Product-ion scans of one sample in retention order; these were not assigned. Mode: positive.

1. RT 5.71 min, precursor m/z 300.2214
60.083,6.8|69.072,5.7|85.030,99.2|99.046,71.0|139.114,5.1|241.147,13.1
300.221,100.0

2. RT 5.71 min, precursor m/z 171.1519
55.056,12.1|72.046,50.1|78.999,17.2|83.087,16.0|84.046,4.5|89.073,58.5
89.942,5.9|97.010,90.0|107.952,5.6|120.026,43.3|125.963,8.1|130.010,36.8
130.968,9.1|148.021,100.0|148.979,35.8|171.152,93.2

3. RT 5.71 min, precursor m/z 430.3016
55.056,4.4|67.056,4.4|76.041,17.5|81.072,7.5|93.072,6.0|95.087,4.8
105.072,7.5|107.087,9.0|109.103,6.1|119.088,8.1|121.103,5.0|131.088,6.0
133.103,6.8|143.088,4.2|145.103,8.1|147.119,7.2|157.104,6.2|158.083,6.9
159.119,8.4|161.135,4.2|185.135,5.5|199.151,6.1|213.167,8.6|231.176,4.1
319.246,5.1|337.258,10.1|412.290,32.7|430.301,100.0

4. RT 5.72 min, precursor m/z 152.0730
88.006,9.6|97.011,8.4|110.062,89.5|111.022,5.5|152.073,100.0

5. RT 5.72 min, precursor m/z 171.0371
55.056,9.7|72.046,52.2|78.999,16.2|83.087,14.7|84.046,4.3|89.073,64.6
97.010,82.5|120.026,38.5|130.010,37.3|130.968,5.4|143.042,4.1|148.021,100.0
148.979,16.3|171.036,7.1

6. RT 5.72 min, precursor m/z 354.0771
53.040,4.7|80.051,3.4|108.046,4.4|110.062,31.2|126.057,46.7|138.057,32.5
140.018,2.0|156.068,5.6|170.030,27.8|185.055,11.6|306.073,2.1|321.097,2.6
354.077,100.0

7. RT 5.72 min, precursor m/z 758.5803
60.082,7.5|86.098,36.4|125.002,22.2|184.076,100.0|758.579,60.1

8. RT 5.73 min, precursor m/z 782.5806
60.083,9.4|71.075,4.2|86.098,39.7|125.002,24.3|184.076,100.0|782.580,61.2

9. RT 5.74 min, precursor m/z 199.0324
74.098,17.9|78.999,8.2|97.010,22.8|100.078,6.6|106.994,39.0|125.005,100.0
128.953,5.2|130.010,4.1|146.964,5.0|148.021,8.8|158.005,44.4|176.016,37.0

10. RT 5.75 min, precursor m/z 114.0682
55.056,0.8|58.067,0.9|68.051,9.7|69.071,1.2|70.067,0.8|72.046,1.6
72.082,0.7|72.939,3.7|73.048,3.4|79.056,0.7|86.062,1.7|86.073,10.7
90.949,0.9|91.003,2.7|91.059,13.2|104.084,3.0|114.068,100.0

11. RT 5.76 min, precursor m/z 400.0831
65.040,13.2|78.036,14.1|92.051,94.7|122.062,63.8|138.057,6.1|140.072,13.4
152.073,100.0|168.068,17.5|169.076,9.3|170.084,11.3|185.055,30.4|186.078,4.1
202.056,12.4|216.036,59.9|400.083,52.2

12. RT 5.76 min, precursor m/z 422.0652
70.079,2.0|160.039,3.9|165.201,2.6|176.034,10.0|190.051,5.6|191.057,11.3
231.959,2.2|238.017,12.2|386.039,2.7|404.053,3.2|422.064,100.0

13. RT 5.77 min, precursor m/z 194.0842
58.067,4.4|94.067,51.3|101.025,8.9|106.067,5.3|130.067,34.2|135.046,16.3
148.078,100.0|176.073,30.3

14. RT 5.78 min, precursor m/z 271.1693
55.056,13.2|83.062,9.1|84.046,41.1|97.103,9.2|101.073,7.1|125.098,9.2
129.068,20.5|130.052,100.0|142.125,9.2|147.079,17.9|254.142,5.5|271.169,11.2

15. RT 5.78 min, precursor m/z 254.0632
65.040,7.1|68.051,16.4|92.051,21.3|93.059,23.8|99.057,24.6|107.062,4.1
108.046,78.7|110.062,8.3|146.073,4.9|147.081,16.2|156.014,100.0|160.089,13.1
188.084,14.1|190.100,4.2|254.063,98.9

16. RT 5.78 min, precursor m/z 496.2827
67.056,10.3|79.056,12.0|86.098,8.3|91.056,8.2|93.072,18.0|95.087,9.4
104.109,13.0|107.088,13.6|120.083,7.7|121.103,19.8|125.002,6.5|133.103,9.4
135.119,8.1|137.098,11.9|141.020,9.1|148.077,7.9|151.114,6.7|168.068,7.6
184.076,16.4|213.167,9.3|249.188,99.2|267.199,14.4|285.210,42.3|303.221,100.0
347.129,30.8|349.144,9.2|461.243,13.1|496.281,7.6

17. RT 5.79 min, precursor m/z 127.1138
53.040,4.2|55.019,9.8|57.035,100.0|71.051,14.1|81.035,4.1|81.072,4.7
82.067,4.0|99.046,4.3|127.114,14.1

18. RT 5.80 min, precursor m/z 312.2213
60.082,12.2|67.056,4.9|85.030,100.0|109.103,5.1|133.103,5.7|312.221,74.4

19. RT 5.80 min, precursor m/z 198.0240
65.040,84.6|92.051,9.6|93.035,42.7|108.046,52.9|110.062,5.2|134.062,100.0
156.013,6.6|162.068,5.5|198.025,6.4

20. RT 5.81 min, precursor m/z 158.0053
65.040,17.1|68.051,11.9|78.999,12.4|92.051,23.9|97.009,43.9|106.994,25.9
108.046,43.2|110.062,11.9|112.114,4.1|125.004,100.0|130.010,4.9|148.021,13.8

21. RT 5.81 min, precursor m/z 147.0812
58.067,1.5|64.929,1.2|72.082,3.6|84.046,3.8|84.083,4.8|91.056,1.1
92.059,2.0|106.055,1.8|116.072,1.4|118.067,3.0|119.070,25.9|120.071,2.0
123.966,8.4|130.053,2.7|147.081,100.0

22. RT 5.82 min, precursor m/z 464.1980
112.078,4.5|137.062,16.9|143.051,4.9|175.078,4.5|203.073,59.5|288.163,100.0
464.198,16.7

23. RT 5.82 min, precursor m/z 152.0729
88.006,7.8|97.011,7.7|110.062,91.7|111.022,4.4|152.073,100.0

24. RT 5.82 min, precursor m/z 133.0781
65.040,12.9|86.098,6.2|87.101,25.8|88.023,5.5|89.004,2.9|92.051,39.8
105.072,6.1|110.062,44.3|133.078,100.0

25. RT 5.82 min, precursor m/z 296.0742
65.040,16.8|67.979,2.3|92.051,1.8|93.035,10.9|93.059,6.9|94.067,2.9
99.057,6.2|108.046,21.0|134.062,42.3|136.078,15.2|146.073,6.3|147.081,3.4
150.057,3.7|156.014,3.3|160.089,9.2|162.068,5.6|188.085,9.8|189.092,2.3
190.100,3.1|194.041,4.7|198.025,26.4|236.052,3.1|296.074,100.0

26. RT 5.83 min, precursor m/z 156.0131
65.040,35.7|68.051,24.3|80.051,4.7|92.051,59.1|108.046,100.0|110.062,22.9
156.013,9.8

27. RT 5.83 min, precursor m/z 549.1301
65.040,7.3|92.051,5.3|93.059,13.5|99.057,8.9|108.046,28.2|156.014,45.1
188.084,6.9|254.063,100.0|296.074,13.1|389.088,9.7

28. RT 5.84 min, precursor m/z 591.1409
53.035,4.4|65.040,6.8|85.030,22.8|108.046,13.0|134.062,19.0|136.077,10.7
146.073,5.5|188.085,8.2|194.041,7.3|198.024,17.9|296.074,100.0|362.840,6.8
431.102,16.7

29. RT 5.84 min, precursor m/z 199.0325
74.098,18.5|78.999,8.7|97.009,22.4|100.078,5.5|106.994,36.5|125.005,100.0
128.953,4.7|130.010,4.8|146.963,5.5|148.021,9.0|158.005,41.5|176.016,36.8

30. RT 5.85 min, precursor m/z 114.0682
57.041,0.5|68.051,7.7|69.072,1.0|70.067,0.7|72.046,1.5|72.082,0.8
72.939,2.6|73.049,0.6|82.076,0.5|86.062,1.4|86.073,11.4|90.949,1.4
91.003,2.1|91.059,2.0|96.047,0.6|96.083,0.6|104.084,2.1|108.960,0.6
114.068,100.0

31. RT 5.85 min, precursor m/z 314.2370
60.082,10.4|69.072,7.7|85.030,100.0|109.103,4.7|153.130,8.6|255.163,6.5
314.237,79.6

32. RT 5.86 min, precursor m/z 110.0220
78.000,9.1|87.006,100.0|96.011,12.9

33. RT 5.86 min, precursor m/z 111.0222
55.056,4.2|56.966,4.2|68.051,10.7|79.001,5.7|83.062,13.9|87.006,28.6
88.006,100.0|96.011,4.8|97.011,98.5|99.015,8.3|100.013,5.8|106.017,6.4
111.022,7.5

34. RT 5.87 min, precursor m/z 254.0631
65.040,5.0|68.051,14.5|92.051,24.5|93.059,22.0|99.057,21.0|108.046,70.8
110.062,5.9|146.074,4.3|147.081,14.5|156.014,94.1|160.089,9.6|188.085,17.2
190.100,4.8|254.063,100.0

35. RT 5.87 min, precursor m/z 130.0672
78.999,5.3|84.046,15.7|84.083,20.6|97.010,42.4|103.056,2.7|120.026,15.7
130.067,100.0

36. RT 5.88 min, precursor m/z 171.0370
55.056,8.8|72.046,50.5|78.999,13.6|83.087,13.3|89.073,55.4|97.010,85.4
120.026,38.9|130.010,38.6|130.067,5.7|148.021,100.0|148.979,10.9|171.037,8.5

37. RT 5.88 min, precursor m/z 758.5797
60.082,6.4|86.098,37.0|125.002,22.7|184.076,100.0|758.579,61.0

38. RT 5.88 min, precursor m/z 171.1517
55.056,11.1|72.046,52.3|78.999,16.2|83.087,16.0|89.073,64.0|89.942,5.4
97.010,93.8|107.952,5.8|120.026,40.0|125.963,7.1|130.010,37.6|130.067,5.7
130.968,9.3|148.021,100.0|148.979,30.2|171.152,95.8

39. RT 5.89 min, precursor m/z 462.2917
76.041,10.0|119.087,7.2|183.119,4.7|194.111,5.1|199.151,6.9|209.135,100.0
227.146,8.0|315.214,5.4|333.226,13.7|351.237,15.0|408.259,4.2|426.270,62.0
444.280,37.5|462.291,49.6

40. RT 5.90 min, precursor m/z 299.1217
92.052,4.5|93.059,7.3|99.057,5.4|108.047,16.2|147.081,6.5|156.014,31.6
160.089,4.2|188.084,5.2|254.063,100.0

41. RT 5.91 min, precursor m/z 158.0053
78.999,10.0|97.009,39.9|106.994,22.2|125.005,100.0|148.021,10.9

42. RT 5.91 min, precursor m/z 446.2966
55.056,5.4|76.041,21.1|81.072,5.8|85.066,4.8|93.072,5.5|107.087,5.3
119.088,5.4|121.103,4.4|145.103,4.8|157.103,9.2|158.083,5.0|159.119,6.4
169.104,5.7|183.119,5.3|197.135,5.7|199.151,5.9|209.136,22.4|225.166,5.0
227.146,9.7|235.151,8.0|250.175,6.0|253.161,4.6|317.231,15.4|335.241,23.8
353.252,10.0|410.274,23.8|428.286,39.1|446.296,100.0

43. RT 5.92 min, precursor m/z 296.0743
65.040,14.1|92.051,2.4|93.035,11.5|93.059,6.8|94.067,4.0|99.057,5.5
108.046,19.7|134.062,41.1|136.078,15.3|146.073,6.5|147.081,4.0|150.057,3.3
152.073,1.7|156.014,2.6|160.089,9.6|162.069,4.1|176.030,1.8|188.084,9.8
189.092,1.9|190.100,3.7|194.041,5.8|198.025,24.6|236.052,3.8|296.074,100.0

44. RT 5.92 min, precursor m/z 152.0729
88.006,11.0|97.011,11.3|110.062,82.9|111.022,7.4|152.073,100.0

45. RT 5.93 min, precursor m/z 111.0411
68.051,6.6|83.062,7.4|87.006,22.6|88.006,100.0|96.011,4.4|97.011,90.5
99.015,5.9|100.013,4.0|106.017,5.6

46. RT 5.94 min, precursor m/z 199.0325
74.098,19.7|78.999,7.6|97.009,19.6|100.078,5.4|106.994,35.0|125.005,100.0
128.953,6.7|130.010,4.3|146.963,5.3|148.021,8.0|158.005,44.7|176.016,37.9

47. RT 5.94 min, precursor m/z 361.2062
81.072,7.1|91.056,8.1|93.072,8.2|105.072,9.1|107.088,9.9|119.087,12.7
121.067,34.5|135.083,12.6|147.083,97.1|159.082,8.6|171.083,36.0|173.098,37.4
185.099,6.7|211.115,7.8|223.115,14.7|225.130,7.1|237.131,10.5|251.147,6.7
265.161,14.4|266.170,8.7|267.178,7.7|277.163,7.1|279.179,12.5|289.164,16.0
307.174,36.2|325.184,45.3|343.195,100.0|361.204,25.9

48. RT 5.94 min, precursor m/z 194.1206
58.067,18.9|107.051,5.6|135.046,58.3|138.068,3.2|141.972,5.2|149.062,2.4
170.976,5.9|194.120,100.0

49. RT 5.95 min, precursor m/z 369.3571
55.056,6.8|57.071,4.7|67.056,9.2|69.072,9.7|71.087,6.6|79.056,5.6
81.072,22.9|83.087,11.3|91.056,5.3|93.072,10.4|95.088,21.2|97.103,5.1
105.072,9.5|107.087,9.0|109.103,17.4|119.087,9.0|121.054,4.9|121.103,5.6
123.119,7.0|133.103,7.8|135.119,16.0|139.065,4.7|147.119,25.8|149.135,5.8
161.135,17.6|175.151,7.4|186.025,19.7|369.357,100.0

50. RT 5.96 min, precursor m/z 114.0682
55.056,1.0|58.067,0.9|68.051,8.3|69.072,1.1|70.067,0.9|72.046,1.9
72.083,0.8|72.939,1.7|79.056,0.8|83.088,0.7|86.062,1.6|86.073,12.2
90.950,1.5|91.003,1.9|96.082,0.7|98.958,0.5|104.084,2.8|114.068,100.0

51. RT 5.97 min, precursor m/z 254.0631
65.040,5.3|68.051,14.6|92.051,19.6|93.059,20.0|99.057,21.9|108.046,67.7
110.062,5.5|147.081,15.5|156.014,100.0|160.089,11.2|188.085,12.5|254.063,93.0

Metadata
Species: Homo sapiens
Study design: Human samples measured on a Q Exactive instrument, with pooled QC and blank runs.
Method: Q Exactive
Data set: data grenoble-08-06-2020-blabla
Keywords: chu
Repository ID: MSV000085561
